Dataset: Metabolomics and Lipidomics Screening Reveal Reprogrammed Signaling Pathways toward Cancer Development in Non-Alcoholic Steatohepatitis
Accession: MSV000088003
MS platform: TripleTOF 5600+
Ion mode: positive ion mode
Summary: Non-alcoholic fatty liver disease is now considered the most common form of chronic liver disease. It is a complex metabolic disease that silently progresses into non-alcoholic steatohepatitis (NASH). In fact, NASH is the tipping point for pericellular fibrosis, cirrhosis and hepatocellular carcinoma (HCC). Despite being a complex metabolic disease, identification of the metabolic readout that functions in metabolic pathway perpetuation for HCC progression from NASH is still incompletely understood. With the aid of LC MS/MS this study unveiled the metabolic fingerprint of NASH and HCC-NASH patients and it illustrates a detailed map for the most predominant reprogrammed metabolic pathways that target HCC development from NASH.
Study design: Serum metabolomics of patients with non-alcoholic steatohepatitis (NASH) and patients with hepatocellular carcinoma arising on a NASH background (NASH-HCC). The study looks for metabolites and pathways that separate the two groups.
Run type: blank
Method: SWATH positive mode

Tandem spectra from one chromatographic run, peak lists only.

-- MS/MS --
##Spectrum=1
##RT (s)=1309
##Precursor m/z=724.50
#ProductMz|rel. int.
701.4056|63
702.5250|34
703.5458|64
704.4899|39
705.4943|100
706.5015|52
707.5056|56
708.4954|38
709.4849|38
716.5622|73
717.5373|47
719.5124|58
721.5085|41
722.5191|46

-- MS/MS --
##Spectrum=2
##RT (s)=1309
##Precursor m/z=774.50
#ProductMz|rel. int.
184.0753|31
751.5069|15
758.2255|33
759.2288|18
759.5624|16
760.2311|22
760.5887|100
761.5983|58
762.5886|26
763.5682|15
764.5587|17
765.5850|17
768.4977|18
772.6168|15

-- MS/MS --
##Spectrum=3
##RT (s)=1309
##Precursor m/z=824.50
#ProductMz|rel. int.
184.0768|62
603.7071|41
626.6343|55
800.5883|47
801.6816|38
804.6127|100
806.6141|43
810.5848|42
812.6183|40
813.6208|67
814.6265|40
815.6396|52
816.6937|47
817.6060|48

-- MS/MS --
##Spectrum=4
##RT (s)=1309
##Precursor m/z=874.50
#ProductMz|rel. int.
484.5596|61
486.5569|78
558.4900|55
560.4899|74
613.4868|61
643.5488|56
645.5746|100
647.5763|72
664.5023|68
670.4950|71
774.5151|71
853.5405|68
857.6818|67
861.5931|69

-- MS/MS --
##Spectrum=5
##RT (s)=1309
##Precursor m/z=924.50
#ProductMz|rel. int.
632.4064|31
638.4144|32
687.4222|43
690.3671|43
692.3771|56
694.3663|50
696.3619|32
706.3461|35
708.3483|33
710.3503|74
712.3422|36
770.3000|36
907.2519|31
922.0077|100

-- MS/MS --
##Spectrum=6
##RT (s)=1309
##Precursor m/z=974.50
#ProductMz|rel. int.
692.3738|68
694.3730|84
708.3616|69
710.3468|100
860.2377|76
902.1801|70
914.1822|73
918.1625|71
934.1868|69
950.5982|77
954.7856|64
957.8034|78
965.8625|67
972.1174|83

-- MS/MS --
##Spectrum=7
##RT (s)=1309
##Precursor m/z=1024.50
#ProductMz|rel. int.
692.3710|39
706.3594|46
710.3413|56
1001.0845|33
1002.0499|35
1005.1593|35
1006.0542|58
1007.6887|100
1008.0854|56
1010.0661|73
1012.0833|47
1012.6754|40
1021.6635|34
1022.7523|80

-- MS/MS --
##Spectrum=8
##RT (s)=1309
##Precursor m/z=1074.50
#ProductMz|rel. int.
988.1236|48
990.1260|58
994.1169|48
1056.4102|80
1056.6902|90
1058.2424|70
1065.7396|80
1066.8049|100
1067.6388|45
1068.0758|40
1069.6298|50
1070.4152|40
1070.8773|50
1071.9188|45

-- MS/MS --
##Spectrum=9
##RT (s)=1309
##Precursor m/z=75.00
#ProductMz|rel. int.
53.0035|19
53.0401|11
55.0550|6
58.0287|9
58.0661|5
59.0503|100
60.0477|25
61.0288|14
65.0410|6
68.0539|6
69.0453|33
70.0650|10
72.0445|5
73.0634|7

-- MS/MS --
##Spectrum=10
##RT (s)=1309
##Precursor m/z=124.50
#ProductMz|rel. int.
58.0660|35
59.0495|100
65.0400|69
72.0817|23
73.0658|50
77.0398|33
79.0537|23
91.0557|31
93.0577|41
108.0813|41
109.0115|22
118.0854|71
121.0291|31
122.0979|46

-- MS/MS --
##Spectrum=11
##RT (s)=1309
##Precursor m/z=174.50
#ProductMz|rel. int.
57.0704|12
73.0640|19
93.0606|12
102.0916|14
112.8954|13
135.1027|16
149.0253|40
156.0827|12
158.0962|14
158.1546|100
159.1594|12
163.0385|12
163.1261|15
170.0961|14

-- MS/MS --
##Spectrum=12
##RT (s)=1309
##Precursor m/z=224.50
#ProductMz|rel. int.
145.0994|19
149.0223|100
150.0245|13
159.0642|28
173.0822|14
177.1268|18
204.1381|12
205.1571|86
206.1608|18
207.1695|21
214.0880|17
217.1064|26
219.1712|26
220.1817|41

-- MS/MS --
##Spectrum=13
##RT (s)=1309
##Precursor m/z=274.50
#ProductMz|rel. int.
57.0691|3
112.8931|2
121.0279|4
149.0231|100
150.0274|18
201.0445|2
205.0858|6
256.2977|5
270.2791|8

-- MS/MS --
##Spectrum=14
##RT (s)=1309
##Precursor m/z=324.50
#ProductMz|rel. int.
111.1175|8
112.8969|17
114.8939|9
147.0800|11
151.0978|8
289.2770|9
301.1469|10
303.2367|8
304.3015|15
307.2513|9
312.3639|100
313.2730|21
313.3653|24
317.1169|15

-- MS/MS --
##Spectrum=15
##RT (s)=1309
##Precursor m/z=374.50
#ProductMz|rel. int.
73.0466|17
112.8951|16
129.0550|17
149.0243|100
167.0356|17
266.9995|36
338.3424|21
354.3381|28
355.0689|65
356.0731|24
363.3114|16
368.3910|24
371.1020|27
371.3204|15

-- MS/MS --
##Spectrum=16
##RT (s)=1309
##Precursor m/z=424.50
#ProductMz|rel. int.
112.8945|55
133.0873|53
147.0680|42
149.0221|100
185.0815|45
185.1168|44
239.1495|48
329.1577|49
333.2656|39
371.1010|54
407.3381|77
409.2765|52
415.2922|39
421.3520|94

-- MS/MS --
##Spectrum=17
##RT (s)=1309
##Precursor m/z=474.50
#ProductMz|rel. int.
147.0641|24
221.0863|23
281.0502|24
295.1046|31
341.0167|73
342.0189|31
369.1151|28
429.0911|53
445.1224|100
446.1237|30
447.1122|27
459.3123|35
462.1570|27
465.3801|31

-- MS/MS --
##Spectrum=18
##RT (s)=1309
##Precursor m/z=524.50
#ProductMz|rel. int.
147.0735|36
281.0516|100
282.0559|32
283.0496|26
326.9694|15
403.1466|25
415.0392|21
503.1091|36
503.3375|17
504.1135|15
508.5818|28
519.1403|31
520.1387|16
522.5865|36

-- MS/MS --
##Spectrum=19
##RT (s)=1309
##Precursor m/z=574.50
#ProductMz|rel. int.
283.2632|10
313.2759|12
533.2825|15
550.6293|100
551.5022|24
551.6328|54
555.2687|12
561.4909|11
563.4711|13
565.5473|16
566.5117|10
569.4353|12
570.4529|23
571.2421|12

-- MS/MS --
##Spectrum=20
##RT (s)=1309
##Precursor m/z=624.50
#ProductMz|rel. int.
221.0833|16
223.0641|24
281.0500|33
297.0833|24
355.0700|100
356.0704|33
357.0683|25
371.1037|16
610.1838|79
611.1817|53
611.3674|26
612.1777|69
613.1658|33
614.1645|30

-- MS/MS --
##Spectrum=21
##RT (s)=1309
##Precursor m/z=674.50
#ProductMz|rel. int.
355.0713|20
425.3257|19
429.0936|27
523.4701|25
537.4843|21
551.5027|20
607.3914|29
651.1061|19
656.5333|30
658.5040|24
663.4526|100
664.4558|69
665.4626|28
670.5411|18

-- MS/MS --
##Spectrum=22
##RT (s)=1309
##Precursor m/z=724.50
#ProductMz|rel. int.
701.4101|59
702.5244|32
705.5075|100
706.5162|63
707.5007|68
708.4944|30
709.4977|61
712.5937|33
716.5421|93
717.5467|73
719.5161|37
720.5478|50
721.5009|61
722.5009|57

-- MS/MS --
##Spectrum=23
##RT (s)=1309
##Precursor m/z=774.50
#ProductMz|rel. int.
184.0756|22
559.8542|15
561.8489|16
582.7687|15
743.6218|17
751.4899|13
755.6143|18
758.2243|38
758.5015|12
759.2142|23
760.2261|24
760.5798|100
761.5867|57
762.5930|37

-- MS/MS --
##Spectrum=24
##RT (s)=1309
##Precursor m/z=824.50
#ProductMz|rel. int.
184.0737|41
520.6295|32
622.6370|36
624.6398|42
626.6331|44
628.6295|34
801.6887|46
804.6073|100
805.6001|57
810.5964|41
812.6095|42
814.6406|36
815.6824|49
816.6423|49

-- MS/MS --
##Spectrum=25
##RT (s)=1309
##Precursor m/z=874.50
#ProductMz|rel. int.
486.5504|54
560.4876|56
597.5145|69
618.4365|71
645.5596|92
647.5720|57
649.5540|64
652.5089|54
664.5001|100
666.4979|71
855.5492|55
857.7152|79
863.6315|70
869.5684|57

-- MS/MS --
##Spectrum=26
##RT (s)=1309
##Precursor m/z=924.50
#ProductMz|rel. int.
632.4108|21
636.4080|28
689.4168|21
690.3857|26
692.3857|36
694.3610|38
706.3448|29
708.3444|42
710.3405|36
712.3434|21
768.3099|25
784.2903|25
919.6868|26
921.9998|100

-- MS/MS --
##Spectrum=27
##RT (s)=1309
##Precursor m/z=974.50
#ProductMz|rel. int.
694.3730|77
706.3654|73
844.2526|66
858.2180|92
860.2089|61
862.2083|100
916.1663|66
918.1741|89
920.1821|92
954.7474|70
961.6457|64
962.1223|71
964.1578|70
972.7919|80

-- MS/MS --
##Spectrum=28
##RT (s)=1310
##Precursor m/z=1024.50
#ProductMz|rel. int.
710.3531|62
936.1697|38
960.1766|43
1002.0656|44
1003.6868|49
1004.0729|37
1006.0309|35
1006.0970|72
1008.0770|69
1014.0803|50
1016.6949|69
1019.7413|40
1020.8488|55
1022.7480|100

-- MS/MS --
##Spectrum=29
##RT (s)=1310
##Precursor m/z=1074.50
#ProductMz|rel. int.
692.3909|44
893.4695|31
990.1225|40
996.0830|30
1058.0863|48
1059.0917|41
1061.7666|55
1064.6309|55
1067.6261|69
1068.6459|100
1069.7439|31
1070.9622|73
1071.6954|34
1071.7982|83

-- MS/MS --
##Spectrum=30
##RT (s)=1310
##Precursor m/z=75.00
#ProductMz|rel. int.
51.0221|7
53.0027|13
53.0400|13
55.0537|6
58.0623|4
59.0499|100
60.0477|13
60.0811|5
61.0297|9
68.0508|6
69.0452|25
70.0639|7
72.0798|5
73.0668|8

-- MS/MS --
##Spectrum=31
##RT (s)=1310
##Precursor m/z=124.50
#ProductMz|rel. int.
58.0644|53
59.0482|100
65.0378|47
73.0641|49
77.0384|27
91.0528|31
93.0585|22
107.0714|39
108.0775|47
118.0852|91
120.0788|26
121.0295|32
121.0883|23
122.0959|54

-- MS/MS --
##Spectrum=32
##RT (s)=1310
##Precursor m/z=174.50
#ProductMz|rel. int.
59.0483|10
73.0642|15
93.0577|11
102.0893|13
112.8934|11
132.0757|8
135.1024|16
149.0226|29
158.0956|17
158.1531|100
159.0971|9
159.1555|12
163.1242|12
170.0965|9

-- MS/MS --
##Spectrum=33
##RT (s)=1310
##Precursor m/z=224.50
#ProductMz|rel. int.
119.0854|16
140.9977|18
145.0980|16
149.0232|100
159.0651|20
175.1470|14
177.0541|17
177.1285|21
205.1583|89
206.1557|18
207.1649|16
217.1042|22
219.1745|23
220.1808|56

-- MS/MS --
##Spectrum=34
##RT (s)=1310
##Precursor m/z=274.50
#ProductMz|rel. int.
57.0700|4
112.8951|2
121.0283|3
149.0237|100
150.0274|9
201.0460|3
205.0865|8
256.2983|7
270.2797|9

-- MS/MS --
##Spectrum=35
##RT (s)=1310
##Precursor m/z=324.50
#ProductMz|rel. int.
112.8969|14
114.8946|6
147.0820|9
151.0996|10
199.1702|8
291.2528|9
301.1450|11
304.3021|15
305.2571|6
312.3646|100
313.0975|6
313.2760|17
313.3679|34
317.1156|12

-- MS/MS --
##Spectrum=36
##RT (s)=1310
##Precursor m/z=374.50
#ProductMz|rel. int.
112.8949|15
129.0538|17
149.0230|100
167.0341|18
195.1258|16
266.9993|22
279.1619|16
338.3390|20
354.3354|24
355.0683|53
357.0668|19
368.3929|16
371.1047|21
371.3134|17

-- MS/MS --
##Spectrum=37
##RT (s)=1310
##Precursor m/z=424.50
#ProductMz|rel. int.
112.8950|100
149.0210|93
171.1390|46
185.0809|75
185.1184|46
239.1478|68
262.7597|57
319.2799|51
391.3288|51
403.2421|48
409.2878|70
413.2717|80
420.3253|73
421.3527|75

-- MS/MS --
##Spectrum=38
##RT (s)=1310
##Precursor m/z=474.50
#ProductMz|rel. int.
112.8949|22
149.0522|19
221.0873|22
283.1757|27
341.0173|77
342.0175|25
429.0875|69
430.0904|21
431.0786|21
445.1214|100
446.1189|29
447.1138|30
451.3659|25
459.3038|19

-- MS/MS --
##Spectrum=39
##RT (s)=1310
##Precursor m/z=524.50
#ProductMz|rel. int.
147.0730|34
221.0857|16
281.0531|100
282.0547|20
283.0492|25
403.1469|24
415.0334|23
487.4522|15
503.1110|35
504.1084|18
508.5786|33
519.1434|35
521.1505|16
522.5919|32

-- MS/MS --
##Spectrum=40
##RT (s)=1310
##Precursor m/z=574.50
#ProductMz|rel. int.
283.2628|11
529.4604|10
533.2775|12
550.5045|15
550.6278|100
551.5060|23
551.6329|48
552.5051|11
552.6228|15
563.4673|11
566.4606|13
567.3277|11
570.4565|22
571.4587|17

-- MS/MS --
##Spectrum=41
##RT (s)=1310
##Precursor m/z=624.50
#ProductMz|rel. int.
221.0852|19
281.0534|46
297.0834|22
355.0716|100
356.0702|36
357.0699|29
371.0977|19
607.4596|25
610.1862|96
611.1885|49
611.3694|30
612.1760|77
613.1631|41
614.1711|19

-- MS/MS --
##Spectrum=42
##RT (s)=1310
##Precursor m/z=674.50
#ProductMz|rel. int.
341.0179|22
429.0869|45
537.4910|28
551.3276|22
607.3848|25
651.1097|23
656.5405|35
657.5053|28
658.5155|36
663.4500|100
664.4516|63
665.4502|29
670.5249|19
672.5360|31

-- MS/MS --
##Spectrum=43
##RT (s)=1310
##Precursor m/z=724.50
#ProductMz|rel. int.
701.4092|32
702.5621|30
703.5259|36
705.5016|58
706.5023|32
707.5105|62
708.4990|59
709.4869|36
712.5885|31
716.5503|100
717.5577|43
718.5599|27
719.5380|47
721.5126|64

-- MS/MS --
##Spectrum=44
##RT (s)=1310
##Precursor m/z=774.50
#ProductMz|rel. int.
184.0730|29
423.7659|14
753.5261|14
758.2205|44
758.5725|15
759.2237|27
760.2228|19
760.5803|100
761.5692|64
762.2183|16
762.5822|21
763.5875|15
765.5041|20
766.4780|15

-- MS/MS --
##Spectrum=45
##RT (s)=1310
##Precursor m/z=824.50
#ProductMz|rel. int.
184.0729|48
444.6912|37
551.5034|36
571.6328|36
800.6050|46
801.6802|58
802.6163|50
804.5997|100
805.6174|47
810.6007|50
811.6096|38
815.6997|51
816.7024|36
822.5187|35

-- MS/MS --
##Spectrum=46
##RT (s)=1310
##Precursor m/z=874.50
#ProductMz|rel. int.
484.5587|92
541.5576|75
560.4854|86
562.4858|77
613.4622|79
647.5721|70
664.4909|69
668.4905|100
831.5168|70
851.6046|68
854.5620|68
861.6807|73
864.6370|87
866.6447|71

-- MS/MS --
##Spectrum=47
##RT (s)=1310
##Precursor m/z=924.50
#ProductMz|rel. int.
690.3904|41
692.3787|37
694.3645|59
706.3580|39
708.3632|50
710.3457|47
712.3494|44
768.3159|54
822.2526|38
906.2726|53
907.2630|44
908.7243|44
921.6337|48
922.0125|100

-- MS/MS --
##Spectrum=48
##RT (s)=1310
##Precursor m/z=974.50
#ProductMz|rel. int.
636.4302|54
694.3947|100
840.2783|70
848.2309|52
854.2358|58
856.2180|56
858.2237|65
900.2126|54
914.1938|56
916.1873|54
952.6053|61
955.5729|55
964.4119|62
964.6802|49

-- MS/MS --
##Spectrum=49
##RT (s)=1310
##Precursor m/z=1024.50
#ProductMz|rel. int.
634.4207|43
710.3466|30
860.2341|46
896.2720|31
936.1666|30
956.1266|36
1004.1021|48
1006.0978|77
1008.0612|71
1010.0979|33
1020.7426|33
1021.7103|100
1022.7365|63
1022.7780|42

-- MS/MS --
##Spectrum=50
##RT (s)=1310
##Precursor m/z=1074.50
#ProductMz|rel. int.
704.4435|44
1051.6558|54
1053.6046|38
1054.5079|38
1054.6985|54
1055.7336|46
1056.5447|54
1059.6046|69
1061.7434|100
1065.5848|46
1067.6254|46
1067.6846|58
1068.7358|39
1069.7145|54

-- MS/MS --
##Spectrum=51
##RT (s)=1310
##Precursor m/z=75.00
#ProductMz|rel. int.
51.0231|4
53.0030|19
53.0388|10
56.0492|3
59.0497|100
60.0466|14
60.0824|4
61.0294|9
65.0398|3
67.0531|4
69.0451|19
70.0660|5
72.0815|4
73.0665|3

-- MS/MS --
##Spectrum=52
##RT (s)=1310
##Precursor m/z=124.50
#ProductMz|rel. int.
59.0483|100
65.0377|59
72.0798|28
73.0636|52
77.0383|27
91.0544|24
92.0486|24
93.0578|35
106.0651|24
107.0699|25
108.0785|32
109.0815|24
118.0849|72
122.0962|57

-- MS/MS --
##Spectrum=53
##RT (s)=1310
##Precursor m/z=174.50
#ProductMz|rel. int.
59.0486|10
73.0643|14
102.0901|12
112.8947|13
130.0641|10
133.0710|9
135.1048|18
149.0234|34
156.0821|9
157.0904|10
158.0979|15
158.1543|100
159.1575|11
170.0997|11

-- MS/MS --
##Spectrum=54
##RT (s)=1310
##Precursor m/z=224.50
#ProductMz|rel. int.
57.0694|13
95.0850|14
121.0284|13
129.0706|14
149.0231|87
159.0632|16
177.0531|22
177.1271|18
205.1580|100
206.1625|19
207.1640|16
217.1079|18
219.1764|28
220.1828|50

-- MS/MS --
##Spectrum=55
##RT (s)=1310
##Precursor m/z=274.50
#ProductMz|rel. int.
57.0702|3
112.8959|3
121.0294|3
149.0249|100
150.0281|10
201.0477|3
205.0862|7
256.3006|7
270.2816|6
271.2860|3

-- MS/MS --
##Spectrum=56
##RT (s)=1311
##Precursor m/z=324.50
#ProductMz|rel. int.
112.8949|14
133.0938|7
147.0815|8
151.0959|11
301.1358|9
303.2377|9
304.2979|15
307.2594|6
312.3647|100
313.1068|6
313.2751|17
313.3674|31
317.1174|8
320.2879|7

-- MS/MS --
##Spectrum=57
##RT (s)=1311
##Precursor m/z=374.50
#ProductMz|rel. int.
73.0460|11
129.0549|17
149.0233|100
167.0329|14
199.9247|18
266.9984|32
338.3393|21
341.0943|13
355.0743|37
356.0673|15
356.2768|13
363.3050|13
368.3855|15
371.0959|16

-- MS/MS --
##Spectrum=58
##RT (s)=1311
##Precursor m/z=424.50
#ProductMz|rel. int.
112.8961|87
129.0193|63
149.0223|100
171.1371|63
185.0825|67
239.1510|92
259.1567|58
273.0982|58
341.0207|68
403.2345|58
413.2274|55
414.2353|67
419.3245|65
421.3451|70

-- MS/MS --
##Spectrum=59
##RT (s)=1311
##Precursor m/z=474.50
#ProductMz|rel. int.
112.8962|25
133.0865|25
283.1769|28
341.0237|100
342.0217|31
429.0894|53
445.1168|82
446.1205|52
447.1196|31
451.3617|27
459.3040|35
462.3546|25
463.3835|32
468.3910|34

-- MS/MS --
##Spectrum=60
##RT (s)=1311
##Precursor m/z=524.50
#ProductMz|rel. int.
147.0761|43
219.1743|22
221.0865|18
281.0535|100
282.0532|28
283.0523|25
403.1453|36
415.0380|35
503.1068|47
503.3412|22
508.5811|30
519.1464|38
520.1385|22
522.5948|41

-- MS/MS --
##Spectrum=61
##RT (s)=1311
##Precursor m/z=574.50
#ProductMz|rel. int.
371.2272|10
533.2822|10
550.6282|100
551.5034|30
551.6331|48
552.5199|11
556.4467|17
559.3488|11
563.4700|12
565.4958|20
569.4484|16
570.4521|19
571.2415|15
571.4582|13

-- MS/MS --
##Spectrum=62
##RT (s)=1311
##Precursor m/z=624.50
#ProductMz|rel. int.
223.0680|19
281.0543|37
297.0826|17
355.0716|100
356.0702|32
357.0688|28
607.4731|17
610.1865|84
611.1839|63
611.3644|19
612.1793|74
613.1745|34
614.1693|17
614.4854|20

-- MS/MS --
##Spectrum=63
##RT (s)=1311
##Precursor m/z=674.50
#ProductMz|rel. int.
341.0251|20
429.0942|27
495.2657|21
551.3338|18
607.3904|28
656.5518|23
657.5436|17
658.5099|29
663.4557|100
664.4573|61
664.5927|17
665.4434|19
667.4156|19
672.5242|20

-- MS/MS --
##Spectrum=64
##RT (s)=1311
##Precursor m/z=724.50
#ProductMz|rel. int.
701.4090|38
702.5355|34
704.5084|23
705.5067|60
706.5093|41
707.5091|31
708.5032|22
709.4999|32
716.5488|100
717.5549|39
718.5568|22
719.5316|34
720.5967|22
721.5052|53

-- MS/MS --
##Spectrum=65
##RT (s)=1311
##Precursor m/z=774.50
#ProductMz|rel. int.
184.0734|25
400.8419|17
561.8481|20
750.5715|22
752.5120|16
758.2281|50
758.5921|16
759.2325|21
760.2311|25
760.5836|100
761.5849|61
763.5828|17
765.5834|18
767.5095|18

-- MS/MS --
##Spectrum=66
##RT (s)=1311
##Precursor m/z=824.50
#ProductMz|rel. int.
184.0739|30
603.6990|48
605.7067|45
624.6317|37
626.6473|32
628.6230|33
800.6019|35
801.5934|44
804.6116|100
805.6064|76
810.5748|38
811.6346|63
813.6754|35
814.6182|40

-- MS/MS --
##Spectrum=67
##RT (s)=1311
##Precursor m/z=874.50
#ProductMz|rel. int.
558.4912|68
562.4958|61
592.5791|63
618.4486|59
647.5625|61
851.5941|64
855.5704|56
859.5975|68
859.7181|100
861.5474|70
862.6349|76
863.6677|72
869.5656|95
869.6895|71

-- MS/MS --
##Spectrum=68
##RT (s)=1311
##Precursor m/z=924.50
#ProductMz|rel. int.
634.4288|59
636.4175|51
690.3895|53
692.3766|46
694.3734|46
708.3630|45
710.3474|61
784.2764|44
906.4523|42
908.2694|55
908.7892|39
914.4847|43
922.0226|100
922.3034|39

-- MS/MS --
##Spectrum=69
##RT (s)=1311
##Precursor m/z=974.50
#ProductMz|rel. int.
690.3884|72
694.3798|96
698.3625|70
710.3483|73
840.2405|72
856.2147|73
860.2190|100
898.1938|70
914.1739|75
918.1807|91
932.1500|81
958.8608|72
967.6514|72
972.1360|72

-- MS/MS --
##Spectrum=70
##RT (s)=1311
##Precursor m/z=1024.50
#ProductMz|rel. int.
558.4973|37
856.2187|42
858.2285|26
866.5482|26
972.0715|27
1002.0657|73
1006.0843|100
1008.0836|39
1010.0934|90
1012.0587|70
1013.1603|42
1021.7521|37
1022.6724|35
1022.7737|30

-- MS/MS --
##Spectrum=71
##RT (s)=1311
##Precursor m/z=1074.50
#ProductMz|rel. int.
976.1282|77
980.1328|61
992.1001|57
1008.1049|81
1044.8809|75
1052.7384|75
1055.2985|100
1055.5750|54
1063.5658|50
1068.6592|51
1069.6621|75
1070.3420|68
1070.8434|67
1072.6824|42

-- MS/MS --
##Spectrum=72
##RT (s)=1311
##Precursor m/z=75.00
#ProductMz|rel. int.
51.0210|5
53.0022|16
53.0375|10
57.0570|3
58.8727|3
59.0494|100
60.0454|14
61.0285|9
65.0390|3
67.0524|5
69.0443|21
70.0643|6
72.0800|7
73.0633|7

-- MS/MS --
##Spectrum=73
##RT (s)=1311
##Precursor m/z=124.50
#ProductMz|rel. int.
59.0486|100
65.0377|52
72.0801|26
73.0640|52
77.0371|45
91.0545|20
93.0557|28
106.0641|23
107.0699|34
108.0805|44
118.0842|49
121.0302|32
121.0893|22
122.0947|43

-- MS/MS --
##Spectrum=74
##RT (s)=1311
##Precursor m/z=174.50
#ProductMz|rel. int.
57.0706|13
73.0653|18
91.0552|10
102.0930|11
107.0774|13
112.8955|14
117.0613|10
135.1039|17
143.0786|9
149.0253|35
158.0980|14
158.1555|100
163.1270|9
172.1067|9

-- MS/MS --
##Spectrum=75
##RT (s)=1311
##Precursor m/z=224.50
#ProductMz|rel. int.
59.0492|15
112.8968|14
121.0305|13
145.1018|14
149.0255|100
159.0667|20
177.0573|16
177.1320|17
205.1601|86
207.1732|15
209.1530|18
217.1087|19
219.1800|17
220.1855|37

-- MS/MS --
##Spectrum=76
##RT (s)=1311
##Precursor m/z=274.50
#ProductMz|rel. int.
57.0712|4
112.8957|3
121.0284|5
149.0244|100
150.0277|12
201.0457|3
205.0872|7
256.3011|6
270.2807|7

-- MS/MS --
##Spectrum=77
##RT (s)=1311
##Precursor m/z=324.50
#ProductMz|rel. int.
112.8963|17
114.8929|7
147.0832|7
151.1003|7
263.1920|5
301.1436|5
304.3020|11
305.2994|5
311.2378|5
312.3630|100
313.2766|5
313.3658|20
314.3587|7
317.1166|13

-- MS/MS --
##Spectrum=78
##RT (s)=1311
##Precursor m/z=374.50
#ProductMz|rel. int.
112.8951|17
129.0532|20
149.0226|100
167.0340|15
195.1219|15
267.0000|40
338.3375|23
354.3364|22
355.0701|62
356.0717|18
363.3134|14
368.3857|22
371.0997|18
371.2375|18

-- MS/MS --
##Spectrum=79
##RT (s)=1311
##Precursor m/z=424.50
#ProductMz|rel. int.
112.8967|90
133.0894|51
149.0243|100
171.1388|55
185.0834|70
185.1203|58
239.1513|84
341.0225|76
403.3552|52
407.3410|91
409.2714|56
413.2242|60
415.2538|59
421.3577|82

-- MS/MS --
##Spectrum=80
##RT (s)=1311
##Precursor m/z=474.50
#ProductMz|rel. int.
112.8962|26
133.0872|32
147.0674|31
221.0881|41
221.1183|26
283.1745|36
341.0226|79
342.0190|27
429.0903|60
445.1191|100
446.1249|35
447.1224|30
459.3050|36
465.3735|28

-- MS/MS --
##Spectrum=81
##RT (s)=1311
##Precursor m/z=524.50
#ProductMz|rel. int.
147.0736|41
281.0525|100
282.0534|34
283.0523|31
326.9672|19
403.1443|27
415.0401|31
503.1034|38
504.1057|17
508.5824|33
512.4095|14
519.1412|37
520.1442|16
522.5887|37

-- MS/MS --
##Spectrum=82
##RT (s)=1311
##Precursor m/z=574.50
#ProductMz|rel. int.
313.2741|11
529.4531|14
550.6279|100
551.4990|29
551.6271|44
552.4992|19
556.4448|12
557.4684|12
563.4554|11
564.4630|14
567.3816|10
569.4424|14
570.4642|23
571.2356|12

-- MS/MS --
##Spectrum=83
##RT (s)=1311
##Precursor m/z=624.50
#ProductMz|rel. int.
221.0851|18
223.0676|17
281.0538|43
297.0843|19
355.0728|100
356.0748|43
357.0704|29
371.1020|16
607.4733|17
610.1846|91
611.1856|55
611.3630|32
612.1784|69
613.1776|28

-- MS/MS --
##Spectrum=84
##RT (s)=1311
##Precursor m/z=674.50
#ProductMz|rel. int.
341.0158|19
355.0728|36
429.0921|39
495.2675|20
551.3356|19
607.3868|18
656.5398|33
658.5088|28
661.5025|24
663.4615|100
664.4684|57
665.4627|21
670.5427|27
672.5186|58

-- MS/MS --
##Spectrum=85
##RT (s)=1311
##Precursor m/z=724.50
#ProductMz|rel. int.
701.4130|42
702.5346|22
705.4986|85
706.5154|29
707.5018|43
708.5079|31
709.5150|36
712.5797|22
716.5498|100
717.5578|48
719.5380|31
720.5239|22
721.4888|39
722.5045|29

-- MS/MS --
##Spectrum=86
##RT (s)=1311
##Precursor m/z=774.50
#ProductMz|rel. int.
184.0728|29
423.7668|14
584.7626|15
753.5085|14
755.6069|19
758.2286|40
759.2206|26
760.2229|33
760.5785|100
761.2220|15
761.5699|61
762.5886|21
763.5540|28
766.5192|20

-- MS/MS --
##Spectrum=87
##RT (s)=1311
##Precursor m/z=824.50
#ProductMz|rel. int.
184.0734|27
603.7098|30
624.6403|31
800.5956|33
801.5800|52
803.6323|52
804.5979|100
805.6174|51
806.5327|26
810.6111|25
811.5974|26
812.5792|43
813.5738|28
815.7173|29

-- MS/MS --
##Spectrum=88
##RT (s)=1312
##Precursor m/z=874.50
#ProductMz|rel. int.
484.5661|61
643.5754|85
649.5501|67
652.5070|64
666.4985|78
856.5519|86
859.6613|100
860.7005|69
861.5672|75
861.6745|88
863.5910|77
866.2231|77
869.5518|70
872.4988|69

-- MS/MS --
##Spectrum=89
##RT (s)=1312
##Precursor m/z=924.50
#ProductMz|rel. int.
636.4176|53
687.4313|55
690.3834|46
692.3807|76
694.3730|66
708.3528|57
710.3410|50
712.3470|61
768.3198|46
786.2909|48
903.6537|59
907.6701|43
908.2520|54
922.0032|100

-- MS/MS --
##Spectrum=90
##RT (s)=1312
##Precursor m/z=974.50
#ProductMz|rel. int.
690.3812|70
692.3746|75
694.3680|75
708.3465|95
710.3553|100
712.3562|90
768.3026|74
844.2421|70
858.2100|83
930.1462|90
960.1558|83
964.1873|82
965.7020|69
968.1473|66

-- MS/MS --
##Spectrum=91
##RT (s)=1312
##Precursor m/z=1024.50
#ProductMz|rel. int.
708.3635|45
710.3581|53
930.1397|48
932.1485|54
960.1011|62
1002.0867|40
1004.0611|52
1004.7988|48
1006.0562|47
1007.7968|45
1008.0607|100
1012.0543|45
1014.0248|62
1022.7321|96
